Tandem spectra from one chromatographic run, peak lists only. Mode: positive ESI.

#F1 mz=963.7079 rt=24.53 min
```text
963.7079 = 100
```

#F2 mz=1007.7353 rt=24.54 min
```text
1007.7349 = 100
```

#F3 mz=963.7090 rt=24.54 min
```text
963.7092 = 100
```

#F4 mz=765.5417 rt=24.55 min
```text
765.5410 = 100
226.9512 = 6
763.5231 = 4
```

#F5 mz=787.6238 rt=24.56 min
```text
787.6245 = 100
226.9516 = 12
```

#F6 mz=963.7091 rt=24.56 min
```text
963.7092 = 100
```

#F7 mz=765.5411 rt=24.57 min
```text
765.5419 = 100
763.5195 = 4
226.9513 = 3
```

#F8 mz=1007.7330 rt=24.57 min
```text
1007.7353 = 100
```

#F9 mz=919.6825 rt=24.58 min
```text
919.6824 = 100
```

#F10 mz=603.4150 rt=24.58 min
```text
603.4144 = 100
265.9626 = 12
226.9509 = 5
129.9872 = 3
90.9763 = 3
```

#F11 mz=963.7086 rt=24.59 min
```text
963.7087 = 100
961.6788 = 1
129.9874 = 1
```

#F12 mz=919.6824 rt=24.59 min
```text
919.6829 = 100
265.9625 = 1
362.9264 = 1
```

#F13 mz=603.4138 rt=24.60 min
```text
603.4146 = 100
265.9626 = 10
226.9503 = 4
90.9771 = 2
129.9874 = 2
```

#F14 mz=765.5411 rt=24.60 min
```text
765.5408 = 100
226.9520 = 3
```

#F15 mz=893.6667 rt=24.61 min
```text
893.6657 = 100
265.9613 = 8
```

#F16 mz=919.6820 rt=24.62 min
```text
919.6831 = 100
```

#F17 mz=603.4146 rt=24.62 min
```text
603.4150 = 100
265.9624 = 9
226.9518 = 3
129.9882 = 2
90.9764 = 2
```

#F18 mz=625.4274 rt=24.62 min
```text
625.4280 = 100
622.9313 = 1
```

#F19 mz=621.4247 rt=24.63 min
```text
621.4259 = 100
619.4407 = 10
```

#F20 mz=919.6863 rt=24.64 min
```text
919.6846 = 100
265.9613 = 1
```

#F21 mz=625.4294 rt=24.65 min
```text
625.4288 = 100
624.4492 = 3
624.9521 = 2
```

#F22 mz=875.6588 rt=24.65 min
```text
875.6581 = 100
226.9517 = 6
873.1147 = 4
265.9640 = 4
90.9765 = 3
129.9882 = 3
873.6177 = 3
362.9253 = 3
```

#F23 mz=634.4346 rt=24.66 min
```text
634.4338 = 100
226.9519 = 23
90.9766 = 9
603.4156 = 6
362.9255 = 4
```

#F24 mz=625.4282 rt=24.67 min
```text
625.4285 = 100
624.4495 = 2
624.9513 = 2
```

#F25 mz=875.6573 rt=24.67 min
```text
875.6581 = 100
90.9766 = 2
226.9527 = 2
430.9153 = 2
401.9375 = 2
873.1171 = 1
```

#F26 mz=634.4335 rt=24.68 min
```text
634.4336 = 100
226.9517 = 18
90.9768 = 8
362.9267 = 5
```

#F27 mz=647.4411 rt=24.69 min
```text
647.4415 = 100
612.4203 = 4
612.9216 = 2
129.9884 = 2
265.9641 = 2
304.9730 = 2
```

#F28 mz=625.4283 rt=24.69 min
```text
625.4283 = 100
624.4501 = 2
624.9503 = 2
```

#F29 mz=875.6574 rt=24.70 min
```text
875.6586 = 100
873.1147 = 1
265.9632 = 1
90.9765 = 1
```

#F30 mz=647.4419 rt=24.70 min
```text
647.4407 = 100
612.9212 = 2
265.9626 = 1
612.4189 = 1
309.2796 = 1
```

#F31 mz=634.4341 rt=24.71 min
```text
634.4330 = 100
226.9519 = 22
90.9772 = 9
362.9279 = 5
```

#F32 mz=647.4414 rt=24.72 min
```text
647.4420 = 100
265.9632 = 1
309.2796 = 1
307.2634 = 1
644.9455 = 1
```

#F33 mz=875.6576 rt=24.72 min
```text
875.6587 = 100
226.9528 = 1
362.9281 = 1
90.9769 = 1
```

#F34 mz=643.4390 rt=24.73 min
```text
643.4393 = 100
309.2793 = 10
265.9631 = 10
304.9742 = 7
307.2635 = 7
129.9872 = 6
81.0706 = 4
```

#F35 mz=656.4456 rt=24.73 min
```text
656.4460 = 100
625.4272 = 15
625.9292 = 5
197.0799 = 3
```

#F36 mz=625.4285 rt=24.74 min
```text
625.4272 = 100
624.4479 = 7
624.9507 = 5
625.5373 = 1
```

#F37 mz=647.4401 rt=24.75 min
```text
647.4412 = 100
307.2642 = 1
309.2781 = 1
265.9622 = 1
```

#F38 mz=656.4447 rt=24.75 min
```text
656.4460 = 100
625.4275 = 8
197.0797 = 3
589.4793 = 3
235.0969 = 3
```

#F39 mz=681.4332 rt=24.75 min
```text
647.4410 = 100
647.9429 = 88
648.4448 = 42
648.9469 = 10
649.4480 = 4
```

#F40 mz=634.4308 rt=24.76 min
```text
634.4336 = 100
226.9518 = 10
90.9764 = 3
362.9268 = 2
632.4466 = 2
```

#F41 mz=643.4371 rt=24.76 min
```text
643.4390 = 100
309.2788 = 24
265.9627 = 15
307.2630 = 14
304.9736 = 7
310.2827 = 6
129.9873 = 5
```

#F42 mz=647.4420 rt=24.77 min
```text
647.4417 = 100
307.2633 = 1
309.2794 = 1
265.9627 = 1
```

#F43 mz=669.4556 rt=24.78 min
```text
669.4551 = 100
634.9367 = 5
634.4349 = 5
603.4146 = 2
635.4390 = 2
```

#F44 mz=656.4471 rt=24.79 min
```text
656.4465 = 100
625.4269 = 4
235.0965 = 4
589.4813 = 3
81.0696 = 2
```

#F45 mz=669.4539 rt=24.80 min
```text
669.4548 = 100
634.4338 = 1
634.9354 = 1
309.2794 = 1
603.4170 = 1
307.2639 = 1
```

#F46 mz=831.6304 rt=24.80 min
```text
831.6301 = 100
```

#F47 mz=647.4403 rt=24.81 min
```text
647.4407 = 100
265.9620 = 1
309.2780 = 1
307.2648 = 1
```

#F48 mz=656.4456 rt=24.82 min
```text
656.4452 = 100
625.4280 = 5
625.9270 = 3
```

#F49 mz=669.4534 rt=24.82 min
```text
669.4544 = 100
309.2788 = 2
307.2629 = 2
310.2830 = 1
```

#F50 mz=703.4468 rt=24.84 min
```text
669.4542 = 100
669.9565 = 74
670.4573 = 27
670.9598 = 10
226.9513 = 10
90.9766 = 8
362.9268 = 6
701.4825 = 4
```

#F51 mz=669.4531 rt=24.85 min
```text
669.4539 = 100
309.2783 = 2
307.2625 = 1
```

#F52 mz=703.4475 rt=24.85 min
```text
669.4539 = 100
669.9552 = 84
670.4578 = 33
226.9517 = 14
670.9577 = 11
90.9766 = 6
362.9260 = 6
647.9420 = 3
158.9638 = 3
430.9135 = 3
```

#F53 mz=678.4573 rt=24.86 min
```text
678.4590 = 100
647.4415 = 11
647.9420 = 4
309.2788 = 3
```

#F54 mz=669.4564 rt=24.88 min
```text
669.4548 = 100
309.2790 = 2
307.2639 = 2
```

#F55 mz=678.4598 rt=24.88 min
```text
678.4595 = 100
647.4421 = 7
647.9443 = 4
```

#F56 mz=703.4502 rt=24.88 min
```text
669.4542 = 100
669.9561 = 83
670.4589 = 39
670.9597 = 16
226.9522 = 12
90.9767 = 10
430.9136 = 5
362.9258 = 5
158.9644 = 5
671.4623 = 3
```

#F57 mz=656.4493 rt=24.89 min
```text
656.4464 = 100
656.9480 = 74
655.4380 = 21
655.9406 = 18
```

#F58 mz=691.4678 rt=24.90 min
```text
691.4690 = 100
656.4451 = 5
656.9505 = 5
657.4509 = 2
309.2800 = 2
```

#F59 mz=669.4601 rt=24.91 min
```text
669.4553 = 100
309.2791 = 2
307.2629 = 1
```

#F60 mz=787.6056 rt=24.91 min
```text
787.6055 = 100
669.4569 = 12
669.9578 = 5
```

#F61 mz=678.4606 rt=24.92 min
```text
678.4593 = 100
647.4419 = 10
647.9442 = 4
```

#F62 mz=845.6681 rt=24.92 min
```text
845.6684 = 100
265.9616 = 11
843.6830 = 6
304.9726 = 5
```

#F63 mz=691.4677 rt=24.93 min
```text
691.4678 = 100
309.2790 = 2
307.2633 = 2
656.4456 = 1
655.9393 = 1
```

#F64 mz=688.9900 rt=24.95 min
```text
309.2791 = 100
687.4644 = 92
307.2635 = 79
308.2666 = 22
310.2820 = 21
656.4449 = 15
```

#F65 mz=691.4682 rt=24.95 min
```text
691.4667 = 100
309.2786 = 2
307.2633 = 2
310.2822 = 1
```

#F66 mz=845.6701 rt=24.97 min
```text
845.6666 = 100
843.6813 = 6
691.4660 = 5
691.9720 = 5
```

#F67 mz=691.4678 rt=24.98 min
```text
691.4678 = 100
309.2779 = 2
307.2637 = 2
310.2828 = 1
```

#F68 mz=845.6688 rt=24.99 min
```text
845.6679 = 100
691.9666 = 5
843.6824 = 4
691.4716 = 4
```

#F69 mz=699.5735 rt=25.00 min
```text
699.5732 = 100
697.4833 = 8
697.9943 = 7
```

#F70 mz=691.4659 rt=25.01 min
```text
691.4675 = 100
309.2797 = 2
307.2632 = 2
```

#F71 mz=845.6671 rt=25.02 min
```text
845.6679 = 100
843.6822 = 5
```

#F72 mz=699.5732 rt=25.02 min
```text
699.5742 = 100
697.4833 = 11
697.9975 = 5
```

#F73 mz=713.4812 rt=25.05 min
```text
713.4803 = 100
712.5009 = 17
713.0035 = 15
```

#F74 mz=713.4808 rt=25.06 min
```text
713.4800 = 100
712.5001 = 9
712.9977 = 8
```

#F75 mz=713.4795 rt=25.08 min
```text
713.4795 = 100
265.9623 = 2
309.2785 = 2
307.2627 = 2
```

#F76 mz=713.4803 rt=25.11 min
```text
713.4800 = 100
309.2787 = 3
265.9625 = 2
307.2632 = 2
129.9872 = 1
304.9726 = 1
310.2808 = 1
308.2670 = 1
90.9764 = 1
226.9518 = 1
```

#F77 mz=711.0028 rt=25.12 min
```text
309.2791 = 100
307.2624 = 97
265.9619 = 54
709.4758 = 48
310.2808 = 24
129.9876 = 23
308.2664 = 17
710.9968 = 15
95.0856 = 14
304.9716 = 13
```

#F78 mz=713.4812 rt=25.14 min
```text
713.4806 = 100
309.2795 = 3
307.2641 = 3
265.9634 = 2
310.2824 = 1
129.9875 = 1
304.9734 = 1
308.2674 = 1
```

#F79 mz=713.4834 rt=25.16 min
```text
713.4809 = 100
309.2784 = 3
307.2643 = 2
265.9629 = 2
129.9877 = 1
304.9737 = 1
310.2819 = 1
308.2674 = 1
```

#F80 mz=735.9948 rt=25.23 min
```text
735.9946 = 100
734.4891 = 3
```

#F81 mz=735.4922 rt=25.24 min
```text
735.4924 = 100
309.2783 = 3
307.2631 = 2
```

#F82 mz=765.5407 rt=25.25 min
```text
765.5415 = 100
735.4919 = 17
764.0326 = 12
735.9959 = 7
763.5337 = 6
```

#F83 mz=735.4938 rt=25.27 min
```text
735.4932 = 100
309.2791 = 3
307.2629 = 2
```

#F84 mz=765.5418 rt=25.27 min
```text
765.5419 = 100
735.4946 = 16
763.5341 = 6
764.0372 = 5
735.9979 = 5
```

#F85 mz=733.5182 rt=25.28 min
```text
309.2794 = 100
307.2626 = 78
731.4891 = 30
731.9946 = 28
310.2818 = 23
308.2675 = 19
733.5180 = 17
```

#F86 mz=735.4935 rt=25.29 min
```text
735.4926 = 100
309.2789 = 3
307.2624 = 2
310.2829 = 1
308.2664 = 1
```

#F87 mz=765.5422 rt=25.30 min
```text
765.5427 = 100
735.4930 = 20
763.5303 = 7
735.9951 = 7
764.0369 = 6
176.0704 = 6
81.0694 = 4
```

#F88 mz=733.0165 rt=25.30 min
```text
309.2786 = 100
307.2630 = 72
731.4927 = 42
310.2836 = 26
308.2667 = 20
733.0169 = 18
730.4778 = 16
730.9780 = 16
95.0855 = 13
```

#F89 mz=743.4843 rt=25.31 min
```text
743.4840 = 100
265.9632 = 17
226.9520 = 16
90.9766 = 14
129.9874 = 12
741.5196 = 9
469.9270 = 6
401.9366 = 6
713.4824 = 6
```

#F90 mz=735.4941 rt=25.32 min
```text
735.4937 = 100
309.2787 = 3
307.2633 = 2
310.2822 = 1
308.2667 = 1
95.0856 = 1
```

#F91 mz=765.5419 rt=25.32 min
```text
765.5422 = 100
735.4938 = 29
176.0712 = 15
764.0389 = 8
763.5350 = 7
735.9956 = 7
81.0699 = 4
```

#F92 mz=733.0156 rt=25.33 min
```text
309.2790 = 100
731.4892 = 78
307.2629 = 78
730.4800 = 21
733.0172 = 20
310.2806 = 20
730.9847 = 19
```

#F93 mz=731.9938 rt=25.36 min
```text
731.9939 = 100
309.2784 = 60
730.4787 = 41
307.2638 = 39
```

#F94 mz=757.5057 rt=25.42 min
```text
757.5066 = 100
226.9525 = 5
```

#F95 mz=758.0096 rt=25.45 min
```text
757.5068 = 100
758.0088 = 84
757.6169 = 20
756.5223 = 2
```

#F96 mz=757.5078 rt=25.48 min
```text
757.5080 = 100
757.6165 = 35
```

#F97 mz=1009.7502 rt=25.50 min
```text
1009.7524 = 100
```

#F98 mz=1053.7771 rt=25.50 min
```text
1053.7783 = 100
771.5245 = 5
```

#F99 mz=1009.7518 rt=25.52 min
```text
1009.7509 = 100
727.4959 = 1
```

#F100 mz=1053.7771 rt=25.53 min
```text
1053.7782 = 100
```

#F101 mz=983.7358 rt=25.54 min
```text
983.7360 = 100
```

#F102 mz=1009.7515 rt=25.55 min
```text
1009.7535 = 100
```

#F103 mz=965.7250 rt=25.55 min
```text
965.7248 = 100
```

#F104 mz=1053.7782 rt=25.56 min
```text
1053.7767 = 100
771.5229 = 4
```

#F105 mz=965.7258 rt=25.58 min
```text
965.7255 = 100
```

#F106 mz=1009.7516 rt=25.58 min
```text
1009.7511 = 100
727.4918 = 2
```

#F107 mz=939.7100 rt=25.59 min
```text
939.7084 = 100
```

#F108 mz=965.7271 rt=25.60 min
```text
965.7272 = 100
683.4702 = 2
755.4913 = 1
```

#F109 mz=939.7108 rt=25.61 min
```text
939.7111 = 100
```

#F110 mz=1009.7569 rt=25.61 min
```text
1009.7524 = 100
```

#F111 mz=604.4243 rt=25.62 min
```text
604.4230 = 100
```

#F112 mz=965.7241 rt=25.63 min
```text
965.7248 = 100
683.4701 = 1
```

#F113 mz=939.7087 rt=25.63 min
```text
939.7100 = 100
```

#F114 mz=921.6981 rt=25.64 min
```text
921.6990 = 100
```

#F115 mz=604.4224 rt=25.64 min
```text
604.4229 = 100
```

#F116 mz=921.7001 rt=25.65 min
```text
921.6990 = 100
```

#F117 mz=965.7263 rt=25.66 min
```text
965.7253 = 100
755.4912 = 1
683.4695 = 1
```

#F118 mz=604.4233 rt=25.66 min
```text
604.4230 = 100
```

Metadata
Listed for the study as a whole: Alphaproteobacteria, Gammaproteobacteria, Epsilonproteobacteria, Rubrobacteridae
MS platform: maXis
Study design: Sixty difficult-to-grow marine and terrestrial bacterial strains from four phyla were cultivated and their intracellular metabolomes profiled by LC-MS/MS. The aim was to compare metabolic potential across strains and phyla and pre-select promising producers of novel natural products. The design has one extract per strain and no treatment groups.
Material: bacterial cells
Method: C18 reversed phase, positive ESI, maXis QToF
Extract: acetone extract of biomass
Data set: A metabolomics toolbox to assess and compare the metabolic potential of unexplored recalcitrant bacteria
